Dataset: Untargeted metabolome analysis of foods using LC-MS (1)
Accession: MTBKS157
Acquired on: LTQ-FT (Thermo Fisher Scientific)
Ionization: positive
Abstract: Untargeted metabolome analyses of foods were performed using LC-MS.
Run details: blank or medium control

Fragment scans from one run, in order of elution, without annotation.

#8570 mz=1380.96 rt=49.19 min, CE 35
- 1040.91 999
- 418.79 816

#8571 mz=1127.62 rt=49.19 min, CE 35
- 1084.22 999
- 740.46 694
- 1095.81 436
- 1108.87 283

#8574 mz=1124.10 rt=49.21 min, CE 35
- 523.55 999
- 1106.81 863

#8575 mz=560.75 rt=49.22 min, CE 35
- 543.13 999
- 496.05 940
- 548.09 758
- 541.76 402

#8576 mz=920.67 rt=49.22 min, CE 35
- 893.81 999
- 470.25 910
- 395.24 899

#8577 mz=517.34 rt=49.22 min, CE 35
- 471.06 999
- 513.08 355
- 267.76 240

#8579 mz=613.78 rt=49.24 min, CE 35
- 595.41 999
- 594.66 823
- 576.83 504
- 586.21 478
- 575.00 312
- 596.36 173
- 411.68 136

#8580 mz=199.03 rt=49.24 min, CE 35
- 157.92 999
- 181.09 742
- 83.00 345
- 96.84 226
- 98.17 201
- 79.08 193
- 162.95 184
- 71.15 162
- 95.11 146
- 116.06 146
- 135.06 144
- 122.09 138
- 95.99 136
- 69.05 130
- 72.13 124
- 111.16 107
- 139.02 107
- 138.23 101
- 131.03 97
- 110.53 86
- 67.10 82
- 82.00 80
- 92.95 79
- 111.84 76
- 80.97 63
- 120.80 53
- 168.72 49
- 153.92 45
- 137.16 40
- 73.92 37
- 122.87 37
- 155.11 34
- 113.96 34
- 102.38 31
- 164.22 27

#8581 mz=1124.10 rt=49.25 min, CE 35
- 326.58 999

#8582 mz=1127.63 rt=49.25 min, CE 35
- 556.85 999
- 380.00 608
- 729.12 352
- 428.24 152

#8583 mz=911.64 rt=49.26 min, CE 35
- 514.69 999
- 691.14 557

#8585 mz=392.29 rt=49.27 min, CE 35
- 149.03 999
- 150.02 828
- 166.88 613
- 279.99 500
- 342.99 478
- 375.23 447
- 260.80 365
- 191.27 334
- 278.45 281
- 383.13 273
- 262.08 250
- 341.03 179
- 113.71 152
- 99.77 145
- 365.03 124
- 323.62 106
- 212.92 86
